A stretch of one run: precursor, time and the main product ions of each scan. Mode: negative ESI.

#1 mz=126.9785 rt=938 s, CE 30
82.9883 (100), 85.0033 (4), 98.9835 (14), 126.9788 (4)

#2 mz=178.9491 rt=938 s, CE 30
90.9970 (66), 134.9872 (100)

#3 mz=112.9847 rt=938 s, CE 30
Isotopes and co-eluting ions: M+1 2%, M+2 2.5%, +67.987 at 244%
50.6811 (11), 52.9521 (9), 68.9946 (100), 69.2477 (10), 75.3264 (11), 84.9895 (15), 92.6263 (19), 100.4740 (12), 106.3133 (12)

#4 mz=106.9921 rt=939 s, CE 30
63.0020 (100), 76.9813 (8), 94.9920 (46), 106.9923 (3)

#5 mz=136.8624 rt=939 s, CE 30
92.9190 (43), 92.9927 (11), 93.0333 (5), 93.0446 (5), 136.8621 (100)

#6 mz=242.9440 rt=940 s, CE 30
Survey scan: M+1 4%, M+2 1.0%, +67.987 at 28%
118.9655 (14), 146.9606 (100), 174.9559 (74)

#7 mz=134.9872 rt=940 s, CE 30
90.9971 (100), 134.9872 (4)

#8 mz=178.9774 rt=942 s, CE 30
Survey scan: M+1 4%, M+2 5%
90.9971 (73), 134.9873 (100), 178.9778 (10)

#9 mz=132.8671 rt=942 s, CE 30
89.0648 (1), 96.9727 (1), 132.8671 (100)

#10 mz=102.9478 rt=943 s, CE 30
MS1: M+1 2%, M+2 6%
59.0127 (9), 86.9629 (8), 87.9243 (100), 89.0793 (7)

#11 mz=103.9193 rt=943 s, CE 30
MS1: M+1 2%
57.4309 (1), 63.6897 (2), 64.1420 (2), 65.9037 (2), 87.9242 (4), 89.3155 (2), 92.6274 (2), 93.3557 (2), 103.9193 (100)

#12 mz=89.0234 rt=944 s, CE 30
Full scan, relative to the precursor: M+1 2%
74.9803 (2), 78.9825 (2), 80.9842 (3), 87.0074 (3), 89.0234 (100)

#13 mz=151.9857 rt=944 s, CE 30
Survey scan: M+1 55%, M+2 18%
63.0020 (18), 64.9977 (38), 106.9921 (33), 107.9955 (8), 108.9878 (100)

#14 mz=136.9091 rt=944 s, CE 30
92.9190 (100), 92.9927 (13), 93.0335 (12)

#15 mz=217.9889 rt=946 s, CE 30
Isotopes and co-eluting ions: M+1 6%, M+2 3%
84.0080 (100), 86.0181 (24), 94.9918 (10), 106.9923 (13), 127.8694 (13), 127.9926 (27), 130.0083 (86), 150.9823 (13), 171.9829 (27), 173.9987 (75)

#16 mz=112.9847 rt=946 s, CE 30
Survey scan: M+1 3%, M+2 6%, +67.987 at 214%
68.9946 (100), 84.9897 (4)

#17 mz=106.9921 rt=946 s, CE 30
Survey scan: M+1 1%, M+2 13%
63.0020 (100), 76.9812 (7), 94.9921 (46), 106.9925 (6)

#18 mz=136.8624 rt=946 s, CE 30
87.9242 (3), 92.9189 (71), 92.9927 (7), 93.0334 (12), 108.0210 (3), 136.8622 (100)

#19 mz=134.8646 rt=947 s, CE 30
90.9971 (50), 134.8646 (100)

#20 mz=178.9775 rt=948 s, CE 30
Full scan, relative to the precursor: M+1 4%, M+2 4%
90.9971 (72), 134.9872 (100), 178.9774 (11)

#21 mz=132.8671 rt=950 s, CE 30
58.0368 (1), 103.9190 (2), 120.0479 (1), 132.8671 (100)

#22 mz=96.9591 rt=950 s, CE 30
78.9579 (7), 79.9563 (6), 96.9591 (100)

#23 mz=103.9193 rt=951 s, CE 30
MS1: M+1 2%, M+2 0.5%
87.9242 (7), 93.7334 (1), 103.9193 (100)

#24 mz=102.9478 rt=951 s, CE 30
50.6227 (8), 62.9231 (10), 69.1776 (10), 87.9242 (100), 98.7103 (10)

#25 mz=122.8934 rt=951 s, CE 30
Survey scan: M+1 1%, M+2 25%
78.9970 (100), 87.9241 (17), 94.9920 (44), 95.0131 (5), 105.9351 (5), 122.8932 (44)

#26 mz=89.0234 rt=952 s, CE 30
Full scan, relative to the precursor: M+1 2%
59.0126 (7), 63.7517 (3), 69.5674 (4), 89.0233 (100)

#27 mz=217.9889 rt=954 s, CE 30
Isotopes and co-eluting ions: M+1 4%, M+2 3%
84.0081 (53), 86.0180 (15), 124.8905 (8), 127.8695 (100), 127.9925 (12), 128.8775 (23), 130.0082 (49), 159.8595 (69), 171.9831 (8), 173.9986 (55)

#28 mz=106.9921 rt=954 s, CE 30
63.0020 (100), 76.9814 (8), 94.9921 (37), 103.9197 (3)

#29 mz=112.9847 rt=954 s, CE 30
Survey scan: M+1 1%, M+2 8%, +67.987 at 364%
68.9946 (100)

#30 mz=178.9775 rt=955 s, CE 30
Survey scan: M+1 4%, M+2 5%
90.9971 (70), 134.9873 (100), 178.9778 (11)

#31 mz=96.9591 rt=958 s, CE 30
78.9579 (3), 79.9563 (6), 96.9591 (100)

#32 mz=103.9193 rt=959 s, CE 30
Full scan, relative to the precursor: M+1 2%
85.9295 (1), 87.9241 (5), 103.9193 (100)

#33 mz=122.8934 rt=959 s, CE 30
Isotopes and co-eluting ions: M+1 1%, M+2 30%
78.9970 (100), 87.9243 (35), 94.9921 (47), 95.0128 (21), 95.1336 (5), 105.9349 (8), 122.8933 (78)

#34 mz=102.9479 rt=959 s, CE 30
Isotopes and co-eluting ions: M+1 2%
53.8396 (13), 54.2029 (13), 57.0059 (17), 65.7969 (16), 87.9241 (100)

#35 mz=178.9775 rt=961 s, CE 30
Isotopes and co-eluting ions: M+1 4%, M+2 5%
90.9971 (69), 104.9270 (3), 134.9873 (100), 178.9775 (10)

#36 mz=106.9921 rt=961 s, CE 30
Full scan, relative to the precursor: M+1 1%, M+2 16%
63.0020 (100), 76.9812 (5), 94.9922 (38), 103.9194 (3), 106.9916 (5)

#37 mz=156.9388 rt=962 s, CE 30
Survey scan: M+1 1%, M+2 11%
66.9817 (1), 88.0544 (1), 89.0237 (1), 96.0873 (1), 117.8403 (1), 125.8727 (2), 138.9279 (1), 156.9388 (100)

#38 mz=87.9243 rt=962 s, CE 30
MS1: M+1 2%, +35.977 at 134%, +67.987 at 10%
67.3953 (4), 87.9242 (100)

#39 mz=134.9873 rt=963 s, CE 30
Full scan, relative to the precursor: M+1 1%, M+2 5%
87.9243 (14), 90.9970 (100), 94.9919 (4), 103.9195 (30), 104.9272 (21), 134.9876 (4)

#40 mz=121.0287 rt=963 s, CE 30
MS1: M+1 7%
63.0633 (3), 93.0336 (8), 104.1050 (4), 121.0287 (100)

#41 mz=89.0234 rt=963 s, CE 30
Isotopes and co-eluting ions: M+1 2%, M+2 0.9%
53.4098 (4), 56.9728 (4), 62.5193 (4), 63.3331 (4), 65.5527 (4), 68.6646 (4), 85.6426 (4), 89.0234 (100)

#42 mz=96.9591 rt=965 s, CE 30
78.9579 (3), 79.9562 (6), 96.9591 (100)

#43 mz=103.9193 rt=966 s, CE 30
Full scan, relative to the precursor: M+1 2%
55.9509 (1), 87.9243 (8), 91.0485 (1), 103.9193 (100)

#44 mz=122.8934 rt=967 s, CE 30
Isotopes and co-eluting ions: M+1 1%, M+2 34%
73.0276 (5), 78.9969 (90), 87.9241 (38), 88.8774 (5), 93.0565 (5), 94.9920 (34), 95.0128 (10), 105.9352 (10), 122.8932 (100)

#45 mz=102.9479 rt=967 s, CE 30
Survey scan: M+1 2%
59.0125 (22), 87.9244 (100)

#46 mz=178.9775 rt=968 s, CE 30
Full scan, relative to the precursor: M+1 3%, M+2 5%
90.9971 (73), 134.9873 (100), 178.9779 (9)

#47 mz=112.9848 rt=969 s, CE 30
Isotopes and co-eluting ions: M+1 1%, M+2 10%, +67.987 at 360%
68.9946 (100), 112.9848 (4)

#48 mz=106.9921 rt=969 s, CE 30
63.0020 (100), 73.0081 (3), 76.9812 (7), 77.8983 (3), 90.9656 (4), 94.9921 (57), 103.9192 (16)

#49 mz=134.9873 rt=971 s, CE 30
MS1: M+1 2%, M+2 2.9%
87.9241 (20), 90.9235 (4), 90.9972 (100), 103.9194 (23), 104.9271 (17), 105.9344 (5)

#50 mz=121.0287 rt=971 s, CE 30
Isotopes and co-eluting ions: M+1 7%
57.9022 (3), 60.7924 (4), 93.0335 (8), 107.5747 (5), 121.0287 (100)

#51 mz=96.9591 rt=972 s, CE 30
78.9579 (4), 79.9562 (6), 96.9591 (100)

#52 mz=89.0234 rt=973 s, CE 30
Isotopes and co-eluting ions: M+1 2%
69.2844 (4), 69.2876 (4), 70.2183 (4), 71.0125 (4), 76.4802 (5), 79.5605 (4), 84.8135 (4), 89.0234 (100)

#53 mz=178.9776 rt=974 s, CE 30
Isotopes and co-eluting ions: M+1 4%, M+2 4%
90.9971 (67), 104.9271 (4), 134.9873 (100), 178.9774 (11)

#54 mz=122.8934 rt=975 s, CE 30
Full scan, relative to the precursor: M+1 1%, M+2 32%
78.9969 (71), 87.9241 (22), 94.9920 (26), 95.0130 (8), 105.9348 (5), 115.8462 (5), 122.8933 (100)

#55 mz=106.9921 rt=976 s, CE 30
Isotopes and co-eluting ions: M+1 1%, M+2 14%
63.0020 (100), 76.9808 (4), 94.9920 (57), 103.9190 (10)

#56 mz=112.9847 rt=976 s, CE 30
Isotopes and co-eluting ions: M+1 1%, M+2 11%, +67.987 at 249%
68.9946 (100)

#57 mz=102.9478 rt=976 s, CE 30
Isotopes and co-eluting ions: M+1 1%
57.0332 (14), 61.0149 (13), 86.9917 (17), 87.9242 (100), 92.0445 (15)

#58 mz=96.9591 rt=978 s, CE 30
78.9579 (6), 79.9563 (6), 96.9591 (100)

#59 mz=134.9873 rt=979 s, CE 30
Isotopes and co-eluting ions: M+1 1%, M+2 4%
76.9810 (4), 87.9240 (17), 90.9236 (7), 90.9971 (100), 103.9194 (26), 104.9271 (10), 134.9874 (6)

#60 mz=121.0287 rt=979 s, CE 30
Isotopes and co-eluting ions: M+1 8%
51.8845 (3), 52.3939 (3), 85.9288 (3), 86.2821 (4), 93.0336 (23), 121.0287 (100)

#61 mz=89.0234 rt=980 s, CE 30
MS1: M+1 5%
50.5265 (3), 58.6287 (3), 60.7718 (3), 71.0127 (4), 84.9702 (3), 89.0234 (100)

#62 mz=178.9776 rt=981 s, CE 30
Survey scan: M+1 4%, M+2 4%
90.9971 (64), 104.9270 (3), 134.9873 (100), 178.9778 (10)

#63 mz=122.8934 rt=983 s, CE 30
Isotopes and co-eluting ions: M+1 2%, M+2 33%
60.9286 (6), 78.9971 (86), 84.0779 (6), 87.9242 (43), 94.9918 (38), 95.0129 (8), 105.9348 (15), 122.8933 (100)

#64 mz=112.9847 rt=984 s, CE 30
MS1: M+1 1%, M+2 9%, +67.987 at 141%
68.9946 (100)

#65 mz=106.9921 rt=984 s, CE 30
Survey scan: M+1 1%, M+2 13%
54.3276 (4), 55.8562 (4), 63.0020 (100), 76.4908 (5), 80.1645 (4), 94.9921 (44), 103.9191 (6)

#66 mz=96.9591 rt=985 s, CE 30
78.9579 (6), 79.9563 (6), 96.9591 (100)

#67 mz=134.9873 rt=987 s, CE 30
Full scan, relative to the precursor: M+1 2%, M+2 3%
87.9241 (8), 90.9970 (100), 103.9192 (28), 104.9271 (19), 134.9872 (6)

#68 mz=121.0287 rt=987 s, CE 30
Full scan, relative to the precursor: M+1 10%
54.2053 (3), 59.5230 (4), 64.7360 (4), 67.1191 (4), 74.7925 (4), 85.9289 (4), 93.0334 (17), 107.8382 (4), 121.0287 (100)

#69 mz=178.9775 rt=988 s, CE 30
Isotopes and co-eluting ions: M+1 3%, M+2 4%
90.9971 (63), 104.9271 (3), 134.9873 (100), 178.9774 (9)

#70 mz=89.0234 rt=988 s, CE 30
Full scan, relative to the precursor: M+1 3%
56.9366 (3), 61.0261 (3), 81.4839 (3), 81.6788 (3), 89.0233 (100)

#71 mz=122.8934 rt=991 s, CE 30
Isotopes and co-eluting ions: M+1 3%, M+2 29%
78.9971 (95), 83.9697 (7), 87.9243 (33), 94.9918 (33), 95.0128 (29), 101.0410 (6), 105.9346 (7), 122.8934 (100)

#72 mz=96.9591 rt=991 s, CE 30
78.9579 (6), 79.9562 (6), 96.9591 (100)

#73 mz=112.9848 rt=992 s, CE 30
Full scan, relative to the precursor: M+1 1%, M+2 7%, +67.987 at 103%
68.9946 (100)

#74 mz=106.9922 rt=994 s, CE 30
63.0020 (100), 68.9722 (5), 76.9817 (6), 94.9921 (45), 103.9197 (7)

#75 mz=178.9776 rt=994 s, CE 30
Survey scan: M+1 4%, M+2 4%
90.9971 (70), 104.9273 (3), 134.9872 (100), 178.9778 (11)

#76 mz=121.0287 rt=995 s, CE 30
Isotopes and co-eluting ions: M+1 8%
55.5308 (4), 57.5021 (4), 58.0739 (3), 71.3443 (4), 72.5872 (4), 93.0336 (5), 121.0286 (100)

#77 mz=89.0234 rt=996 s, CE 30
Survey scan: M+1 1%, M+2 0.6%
55.8392 (2), 56.4837 (2), 59.0126 (3), 60.4574 (2), 63.9798 (3), 89.0234 (100)

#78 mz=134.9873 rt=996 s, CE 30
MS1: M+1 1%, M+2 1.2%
87.9240 (8), 90.9234 (6), 90.9971 (100), 103.9191 (24), 104.9270 (25), 129.8838 (5)

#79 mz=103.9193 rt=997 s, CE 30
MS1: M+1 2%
52.9832 (1), 57.5856 (1), 58.5756 (1), 59.4031 (1), 60.7859 (1), 87.9242 (7), 92.6290 (1), 103.9193 (100)

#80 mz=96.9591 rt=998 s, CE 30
78.9579 (7), 79.9563 (5), 96.9591 (100)

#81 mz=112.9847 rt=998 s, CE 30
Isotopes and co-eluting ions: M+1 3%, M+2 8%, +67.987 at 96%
68.9946 (100)

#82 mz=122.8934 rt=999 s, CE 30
78.9969 (84), 87.9242 (33), 94.9799 (7), 94.9920 (37), 95.0129 (14), 105.9352 (12), 122.8933 (100)

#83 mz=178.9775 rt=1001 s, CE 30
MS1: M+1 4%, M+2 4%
90.9971 (72), 104.9272 (5), 134.9872 (100), 178.9778 (11)

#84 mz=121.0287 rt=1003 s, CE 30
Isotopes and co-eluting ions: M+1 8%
51.4715 (3), 60.8723 (3), 79.1687 (4), 121.0287 (100)

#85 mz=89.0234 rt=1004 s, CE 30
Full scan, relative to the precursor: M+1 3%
51.6746 (2), 54.1833 (3), 54.2096 (3), 55.0918 (3), 59.0125 (4), 69.8694 (4), 79.0264 (3), 89.0233 (100)

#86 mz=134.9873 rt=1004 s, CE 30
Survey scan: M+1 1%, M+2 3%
87.9241 (15), 90.9237 (7), 90.9970 (100), 103.9192 (17), 104.9269 (14)

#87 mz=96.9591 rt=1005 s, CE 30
78.9579 (8), 79.9562 (5), 96.9591 (100)

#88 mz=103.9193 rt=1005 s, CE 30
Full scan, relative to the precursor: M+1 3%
60.1196 (1), 61.7508 (1), 62.1409 (1), 72.7272 (1), 74.7786 (1), 75.0584 (1), 87.9244 (6), 92.6296 (1), 103.9193 (100)

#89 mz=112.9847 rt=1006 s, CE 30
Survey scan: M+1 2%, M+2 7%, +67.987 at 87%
68.9946 (100)

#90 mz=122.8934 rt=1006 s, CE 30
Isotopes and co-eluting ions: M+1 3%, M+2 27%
78.9970 (76), 87.9242 (60), 94.9920 (41), 95.0130 (8), 105.9349 (12), 113.9604 (7), 122.8933 (100)

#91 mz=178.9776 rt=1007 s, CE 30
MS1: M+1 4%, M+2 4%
90.9971 (67), 104.9273 (3), 134.9873 (100), 178.9773 (9)

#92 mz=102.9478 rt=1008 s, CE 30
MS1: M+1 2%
57.0333 (24), 59.0126 (25), 87.9242 (100), 94.0840 (14)

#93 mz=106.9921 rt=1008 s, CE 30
56.6170 (6), 63.0020 (100), 64.3489 (6), 75.5007 (5), 94.9919 (41), 103.9189 (9)

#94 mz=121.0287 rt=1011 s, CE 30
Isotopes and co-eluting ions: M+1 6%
51.6362 (4), 59.8927 (4), 61.2332 (4), 64.2348 (5), 82.1852 (5), 89.4959 (5), 101.1437 (6), 108.3795 (5), 121.0287 (100)

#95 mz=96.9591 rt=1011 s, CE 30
78.9579 (7), 79.9563 (6), 96.9591 (100)

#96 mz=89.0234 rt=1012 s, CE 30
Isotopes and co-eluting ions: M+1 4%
61.6345 (3), 63.7864 (3), 65.8763 (3), 82.4590 (3), 89.0233 (100)

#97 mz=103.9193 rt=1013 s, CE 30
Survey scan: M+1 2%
67.7053 (1), 71.1898 (1), 73.6870 (2), 85.8054 (2), 87.9241 (4), 92.6288 (2), 103.9193 (100)

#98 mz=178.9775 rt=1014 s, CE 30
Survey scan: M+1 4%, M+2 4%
90.9971 (67), 104.9270 (4), 134.9873 (100), 178.9777 (10)

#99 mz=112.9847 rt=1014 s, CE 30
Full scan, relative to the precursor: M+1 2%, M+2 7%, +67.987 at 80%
68.9945 (100)

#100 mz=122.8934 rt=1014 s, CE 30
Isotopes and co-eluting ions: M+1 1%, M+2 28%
68.0033 (5), 69.9216 (6), 78.9969 (72), 87.9242 (29), 94.9922 (31), 95.0128 (28), 95.8805 (6), 105.9348 (8), 122.8934 (100)

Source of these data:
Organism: Homo sapiens
Mass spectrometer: Thermo Q Exactive Orbitrap
This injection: time: 24 h; method: negative mode, reversed phase; material: cultured cells; strain: T24 bladder cancer cell line; chromatography: Reversed phase; Acquity UPLC HSS T3 (150 x 2.1mm,1.8um); sample source: T24 cells
Data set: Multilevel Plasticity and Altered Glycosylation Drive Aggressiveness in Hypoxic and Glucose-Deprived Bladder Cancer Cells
